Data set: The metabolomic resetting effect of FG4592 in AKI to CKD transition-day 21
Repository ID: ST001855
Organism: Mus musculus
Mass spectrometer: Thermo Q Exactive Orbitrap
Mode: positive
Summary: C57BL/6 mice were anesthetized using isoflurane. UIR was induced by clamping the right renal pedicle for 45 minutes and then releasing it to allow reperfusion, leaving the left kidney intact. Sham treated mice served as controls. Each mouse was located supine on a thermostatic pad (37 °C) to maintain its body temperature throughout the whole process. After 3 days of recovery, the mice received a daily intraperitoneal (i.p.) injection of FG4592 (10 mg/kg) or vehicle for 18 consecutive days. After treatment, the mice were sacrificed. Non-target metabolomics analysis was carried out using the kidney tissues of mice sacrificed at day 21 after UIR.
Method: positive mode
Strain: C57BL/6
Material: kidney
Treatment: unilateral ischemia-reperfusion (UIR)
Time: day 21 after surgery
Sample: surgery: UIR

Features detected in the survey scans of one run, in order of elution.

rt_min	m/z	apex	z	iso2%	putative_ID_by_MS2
5.50	130.1	4.3e6	-	-
5.55	279.2	2.1e7	-	-
5.55	130.0	5.1e6	-	-
5.63	279.2	2.1e7	-	-
5.63	149.0	2.0e7	-	-
5.63	130.1	5.3e6	-	-
5.63	118.1	4.9e6	-	-
5.63	132.1	4.2e6	1	3
5.68	100.1	3.4e7	1	6
5.70	367.1	3.7e6	1	-
5.73	120.1	5.9e7	1	1
5.73	149.0	1.9e7	1	-
5.75	279.2	2.1e7	-	-
5.75	328.1	1.1e7	1	3
5.78	166.1	4.1e8	1	-
5.78	120.1	2.2e8	1	-
5.78	167.1	4.0e7	1	1
5.78	121.1	1.9e7	1	-
5.78	118.1	5.8e6	1	26
5.78	149.1	4.1e6	1	12	C9H9O2+
5.78	131.0	3.9e6	-	-
5.80	166.1	4.4e8	1	-
5.80	121.1	2.1e7	1	-
5.80	149.1	4.8e6	1	10	C9H9O2+
5.80	310.1	4.3e6	1	-
5.83	166.1	3.6e8	1	-
5.85	100.1	3.2e7	-	-
5.85	279.2	2.0e7	-	-
5.85	149.0	1.9e7	1	2
5.88	130.0	5.1e6	1	-
5.90	149.0	1.8e7	-	-
5.90	132.1	3.9e6	-	-
5.93	100.1	3.1e7	-	-
5.93	279.2	2.0e7	-	-
5.95	149.0	1.9e7	1	-
6.06	100.1	3.2e7	-	-
6.06	279.2	1.9e7	1	-
6.08	242.1	3.7e6	1	-
6.18	149.0	1.9e7	-	-
6.18	118.1	5.0e6	-	-
6.29	130.1	5.1e6	1	-
6.29	132.1	3.8e6	1	-	C6H14NO2+
6.34	279.2	2.0e7	1	-
6.36	100.1	3.3e7	1	6
6.36	132.1	3.7e6	1	-	C6H14NO2+
6.41	485.4	5.0e6	-	-
6.41	521.3	4.2e6	-	-
6.44	149.0	1.9e7	1	-
6.44	280.2	3.7e6	-	-
6.49	100.1	3.0e7	1	6
6.52	279.2	2.0e7	-	-
6.54	149.0	1.9e7	-	-
6.54	130.0	4.9e6	-	-
6.60	149.0	1.9e7	-	-
6.62	132.1	3.7e6	-	-
6.65	130.0	5.2e6	1	-
6.70	188.1	1.0e7	-	-
6.70	205.1	9.6e6	1	7
6.72	100.1	3.2e7	-	-
6.72	146.1	6.0e6	1	-
6.72	159.1	4.4e6	1	5
6.74	205.1	1.3e8	1	-	C11H13N2O2+
6.74	200.0	5.9e7	1	-
6.74	202.0	1.9e7	-	-
6.74	189.1	1.8e7	1	-
6.74	154.0	1.8e7	-	-	C8H9ClN+
6.74	146.1	7.6e6	1	-
6.74	159.1	5.1e6	1	4
6.77	188.1	5.9e7	-	-
6.77	156.0	4.3e7	1	-
6.77	279.2	2.0e7	-	-
6.77	149.0	1.9e7	1	3
6.77	203.0	1.3e7	1	-
6.77	155.0	1.2e7	1	-
6.77	256.8	7.0e6	-	-
6.77	384.8	4.2e6	-	-
6.79	156.0	3.9e7	1	-
6.81	201.0	1.3e7	-	-
6.81	156.0	1.2e7	-	-
6.81	118.1	5.0e6	1	11
6.84	100.1	3.2e7	-	-
6.84	200.0	2.7e7	1	-
6.84	149.0	1.9e7	-	-
6.84	154.0	8.5e6	-	-
6.89	279.2	1.7e7	-	-
6.94	316.2	3.8e6	-	-
7.00	100.1	3.3e7	-	-
7.02	279.2	1.9e7	-	-
7.05	149.0	1.8e7	-	-
7.13	100.1	3.3e7	-	-
7.15	114.1	4.2e6	1	-
7.18	149.0	1.9e7	1	-
7.18	130.1	5.2e6	-	-
7.20	279.2	2.0e7	-	-
7.23	149.0	1.8e7	1	-
7.28	280.2	3.7e6	-	-
7.31	100.1	3.3e7	-	-
7.36	316.2	1.3e7	-	-	C16H30NO5+
7.38	316.2	2.3e7	-	-	C16H30NO5+
7.41	100.1	3.1e7	1	3
7.41	149.0	1.9e7	-	-
7.48	147.9	9.6e6	-	-
7.51	279.2	2.0e7	-	-
7.51	149.0	2.0e7	1	2
7.54	300.2	9.2e6	1	-
7.59	377.1	6.7e6	-	-	Riboflavin, C17H20N4O6 [M+H]+
7.61	130.1	4.9e6	-	-
7.69	279.2	2.0e7	1	-
7.69	130.0	5.9e6	-	-
7.71	149.0	1.9e7	-	-
7.79	149.0	2.0e7	-	-
7.79	130.0	5.3e6	-	-
7.82	100.1	3.4e7	-	-
7.84	149.0	1.9e7	-	-
7.87	180.1	7.5e6	1	-
7.89	130.1	5.3e6	-	-
8.00	149.0	1.8e7	-	-
8.05	149.0	1.9e7	-	-
8.05	130.1	5.1e6	-	-
8.20	149.0	1.8e7	-	-
8.22	260.2	7.3e6	-	-
8.25	100.1	3.4e7	-	-
8.25	149.0	1.9e7	-	-
8.25	130.0	5.5e6	-	-
8.28	279.2	2.0e7	-	-
8.30	149.0	2.0e7	-	-
8.38	194.1	7.1e6	1	-	C10H12NO3+
8.40	279.2	1.9e7	-	-
8.43	100.1	3.4e7	-	-
8.43	149.0	1.9e7	-	-
8.45	279.2	2.0e7	-	-
8.45	130.0	5.6e6	1	-
8.48	149.0	1.9e7	-	-
8.61	149.0	2.0e7	-	-
8.63	100.1	3.3e7	1	6
8.66	279.2	2.0e7	-	-
8.66	420.2	4.0e6	-	-	C23H34NO6+
8.76	198.1	5.2e6	1	-
8.79	130.1	5.0e6	-	-
8.84	100.1	3.7e7	-	-
8.86	279.2	2.1e7	1	-
8.89	100.1	3.6e7	-	-
8.89	149.0	2.0e7	-	-
9.01	130.1	5.4e6	1	8
9.06	100.1	3.3e7	-	-
9.17	149.0	2.0e7	-	-
9.19	179.1	7.4e6	1	4
9.22	130.0	6.0e6	-	-
9.24	83.1	6.2e6	-	-
9.32	100.1	3.3e7	1	6
9.32	279.2	2.0e7	-	-
9.40	361.1	4.3e6	-	-	C18H21N2O6+
9.42	130.0	6.2e6	1	7
9.45	100.1	3.6e7	1	-
9.47	149.0	2.0e7	1	3
9.52	100.1	3.7e7	1	-
9.52	279.2	2.1e7	-	-
9.55	149.0	1.8e7	1	3
9.65	279.2	2.0e7	-	-
9.65	130.1	6.4e6	1	9
9.67	131.0	5.7e6	1	-
9.75	279.2	2.0e7	-	-
9.75	149.0	1.9e7	1	-
9.75	130.0	6.3e6	-	-
9.82	279.2	1.9e7	-	-
9.85	262.2	3.1e7	1	-
9.88	149.0	2.0e7	-	-
9.88	130.0	6.0e6	-	-
9.93	83.1	7.4e6	-	-
10.06	100.1	3.5e7	-	-
10.06	149.0	2.0e7	-	-
10.06	118.1	3.9e6	-	-
10.13	130.1	6.2e6	-	-
10.18	279.2	1.9e7	-	-
10.18	149.0	1.8e7	-	-
10.23	100.1	3.5e7	1	-
10.23	130.1	6.1e6	-	-
10.26	149.0	2.1e7	-	-
10.31	100.1	3.4e7	1	-
10.31	118.1	3.9e6	1	18
10.34	222.2	2.1e7	1	-	C14H24NO+
10.34	371.1	5.0e6	1	-
10.36	223.2	7.4e6	-	-
10.41	100.1	3.2e7	1	-
10.41	149.0	1.9e7	1	3
10.41	279.2	1.8e7	-	-
10.41	222.2	7.0e6	1	-	C14H24NO+
10.54	149.0	1.9e7	-	-
10.54	83.1	8.0e6	-	-
10.54	171.1	5.1e6	1	-
10.54	118.1	3.9e6	1	-
10.56	149.0	1.8e7	-	-
10.56	130.0	7.2e6	1	-
10.66	100.1	3.2e7	-	-
10.66	354.2	6.5e6	-	-
10.66	335.2	4.0e6	1	-
10.69	130.0	6.7e6	-	-
10.72	83.1	8.0e6	-	-
10.74	371.1	4.9e6	-	-
10.79	149.0	1.9e7	-	-
10.79	83.1	8.8e6	-	-
10.82	100.1	3.5e7	1	-
10.89	149.0	1.8e7	1	-
10.89	130.1	6.7e6	1	-
10.92	100.1	3.4e7	1	-
11.00	130.0	7.2e6	1	5
11.02	279.2	2.0e7	-	-
11.02	149.0	1.9e7	-	-
11.10	149.0	2.1e7	-	-
11.17	100.1	3.4e7	-	-
11.20	279.2	2.0e7	1	-
11.22	247.2	2.1e7	1	-
11.22	149.0	2.0e7	1	3
11.22	130.1	7.3e6	-	-
11.25	246.2	5.9e7	-	-	C14H32NO2+
11.32	100.1	3.7e7	1	-
11.32	83.1	1.1e7	-	-
11.32	130.0	7.5e6	-	-
11.35	290.3	3.9e7	1	-
11.35	279.2	2.1e7	-	-
11.35	149.0	1.9e7	1	-
11.43	100.1	3.8e7	-	-
11.43	264.2	2.9e7	1	2	C17H30NO+
11.43	219.2	2.1e7	1	1
11.43	334.3	1.1e7	1	1	C18H40NO4+
11.45	130.1	7.3e6	1	-
11.48	313.2	8.8e6	1	18	C20H29N2O+
11.53	149.0	1.8e7	-	-
11.53	83.1	1.0e7	-	-
11.58	149.0	1.9e7	-	-
11.58	130.1	7.2e6	-	-
11.70	83.1	1.0e7	-	-
11.70	130.0	7.7e6	-	-
11.70	244.2	4.8e6	1	-	C13H26NO3+
11.73	149.0	1.9e7	1	-
11.73	226.2	1.6e7	1	1	C13H24NO2+
11.73	266.2	8.3e6	1	-	C13H25NNaO3+
11.75	279.2	1.8e7	1	1
11.85	269.2	1.1e7	1	-
11.85	496.3	3.9e6	1	-	LPC 16:0, C24H50NO7P [M+H]+
11.91	100.1	3.4e7	-	-
11.98	213.1	6.2e6	1	3
12.03	130.0	8.4e6	-	-
12.08	292.2	9.9e6	1	-
12.08	256.3	5.3e6	1	-	Palmitamide, C16H33NO [M+H]+
12.11	291.2	1.8e7	-	-
12.11	149.0	1.8e7	1	3
12.13	279.2	2.0e7	-	-
12.16	384.3	5.9e6	1	3
12.18	149.0	1.7e7	1	-
12.21	130.0	8.9e6	1	-
12.21	111.0	8.9e6	-	-
12.21	110.0	5.3e6	-	-
12.23	275.3	1.4e7	-	-
12.26	149.0	1.8e7	-	-
12.26	274.3	5.9e6	-	-
12.28	275.3	1.7e8	1	-
12.31	274.3	2.3e8	-	-
12.31	319.3	8.9e7	1	-
12.31	340.3	1.7e7	1	4
12.33	362.3	6.3e7	1	4
12.33	288.3	4.9e7	-	-
12.36	406.4	2.1e7	1	-
12.36	83.1	1.5e7	1	-
12.36	428.3	7.7e6	-	-
12.38	100.1	3.5e7	1	7
12.41	288.3	1.8e8	1	-
12.41	130.0	8.7e6	-	-
12.41	112.0	4.2e6	-	-
12.43	288.3	9.3e7	-	-
12.43	100.1	3.2e7	1	7
12.43	244.3	1.8e7	-	-	C15H34NO+
12.43	272.3	5.6e6	1	-
12.43	295.2	4.9e6	1	-	C18H31O3+
12.43	318.3	3.7e6	-	-
12.51	289.3	9.5e7	1	-
12.51	244.3	4.0e7	1	2
12.51	100.1	3.5e7	1	-
12.51	130.0	8.3e6	-	-
12.51	110.0	5.5e6	-	-
12.51	332.3	4.6e6	-	-
12.53	149.0	1.8e7	1	-
12.53	83.1	1.5e7	-	-
12.53	130.0	8.3e6	-	-
12.53	331.2	6.4e6	-	-
12.53	353.2	4.5e6	-	-
12.53	112.0	4.4e6	-	-
12.56	163.1	1.5e7	1	-	C11H15O+
12.56	110.0	5.2e6	-	-
12.56	340.2	4.5e6	-	-
12.59	288.3	4.6e8	-	-
12.59	228.2	2.0e7	1	-	C13H26NO2+
12.59	83.1	1.4e7	-	-
12.59	111.0	1.1e7	-	-
12.59	163.1	5.2e6	-	-	C11H15O+
12.61	214.3	5.8e6	1	4
12.63	288.3	2.2e8	-	-
12.63	279.2	1.8e7	-	-
12.63	304.3	6.3e6	1	-
12.63	112.0	4.3e6	-	-
12.63	250.2	4.3e6	1	-
12.66	244.3	3.4e7	1	-
12.66	100.1	3.3e7	-	-
12.66	228.2	2.5e7	1	1
12.66	332.3	1.1e7	1	-
12.66	340.3	4.3e6	-	-
12.69	149.0	1.6e7	1	1
12.69	316.3	4.5e6	1	-
12.71	100.1	3.2e7	-	-
12.71	111.0	1.0e7	-	-
12.74	286.3	1.5e7	1	-
12.74	496.3	1.1e7	-	-
12.74	297.2	4.9e6	1	4
12.76	100.1	3.3e7	-	-
12.79	497.3	1.8e7	-	-
12.79	293.2	7.4e6	-	-
12.84	100.1	3.1e7	-	-
12.84	518.3	9.2e6	1	4	LPC 16:0, C24H50NO7P [M+Na]+
12.84	130.0	8.5e6	1	7
12.87	496.3	1.2e8	1	5
12.87	303.3	2.2e7	1	-
12.87	111.0	1.3e7	-	-
12.87	110.0	4.7e6	-	-
12.87	522.4	4.6e6	1	21	LPC 18:1, C26H52NO7P [M+H]+
12.89	158.2	1.1e7	1	-
12.89	112.0	4.6e6	-	-
12.91	316.3	4.9e7	1	5	C19H42NO2+
12.91	100.1	3.2e7	1	6
12.91	347.3	2.5e7	-	-
12.91	279.2	1.7e7	-	-
12.91	83.1	1.6e7	1	-
12.91	149.0	1.5e7	1	-
12.91	130.0	8.6e6	1	7
12.91	368.3	5.7e6	-	-
12.91	140.0	4.1e6	1	-
12.94	100.1	3.0e7	1	6
12.94	390.4	2.3e7	1	-
12.94	412.3	4.6e6	1	-
12.94	258.3	4.1e6	1	-
12.96	496.3	7.4e7	1	-
12.96	272.3	4.6e6	-	-
12.99	716.5	1.3e7	-	-	PE 34:2, C39H74NO8P [M+H]+
13.01	316.3	6.4e7	-	-
13.01	279.2	1.6e7	-	-
13.01	111.0	1.5e7	-	-
13.04	100.1	3.2e7	1	-
13.04	341.3	1.6e7	1	2
13.04	340.3	6.5e6	-	-
13.04	110.0	5.1e6	-	-
13.06	112.0	5.8e6	-	-
13.09	316.3	2.2e8	-	-
13.09	272.3	2.1e7	1	-
13.09	300.3	7.5e6	1	-
13.11	100.1	3.3e7	1	7
13.11	279.2	1.6e7	-	-
13.11	353.2	4.4e6	1	-
13.14	316.3	2.5e8	-	-
13.14	716.5	1.8e7	-	-	PE 34:2, C39H74NO8P [M+H]+
13.14	331.2	5.6e6	1	12	C18H35O5+
13.14	318.3	5.4e6	-	-
13.14	110.0	4.5e6	-	-
13.16	316.3	2.4e8	-	-
13.16	83.1	1.7e7	-	-
13.16	360.3	8.5e6	1	3
13.19	362.3	5.4e6	1	-
13.19	226.1	4.6e6	-	-
13.22	100.1	3.0e7	-	-
13.22	111.0	1.7e7	-	-
13.22	112.0	7.2e6	1	-
13.22	172.2	5.0e6	-	-
13.22	157.0	4.1e6	1	-
13.24	110.0	4.3e6	1	-
13.26	111.0	1.6e7	-	-
13.26	149.0	1.4e7	1	-
13.26	314.3	6.4e6	1	-	C19H40NO2+
13.29	282.3	1.0e7	-	-
13.37	149.0	1.4e7	-	-
13.39	330.3	1.1e8	1	2	C20H44NO2+
13.39	100.1	2.9e7	-	-
13.39	112.0	5.0e6	-	-
13.42	282.3	3.8e7	1	-
13.42	375.4	1.7e7	-	-
13.42	418.4	1.5e7	-	-
13.42	396.3	1.1e7	1	-
13.42	440.4	8.0e6	1	4
13.42	448.3	6.0e6	1	-	CAR 20:4, C27H45NO4 [M+H]+
13.44	522.4	2.7e7	1	-	LPC 18:1, C26H52NO7P [M+H]+
13.44	398.2	1.9e7	1	-
13.44	376.3	1.9e7	1	-
13.44	393.3	1.4e7	-	-
13.44	421.3	1.1e7	-	-
13.47	398.2	2.1e7	1	-
13.49	409.2	6.1e6	1	-
13.49	437.2	5.4e6	-	-
13.49	718.5	4.0e6	1	-
13.51	313.3	1.4e7	1	-
13.51	400.4	1.1e7	-	-
13.51	255.6	9.5e6	-	-
13.51	130.1	8.2e6	1	-
13.51	239.2	4.2e6	1	-	C16H31O+
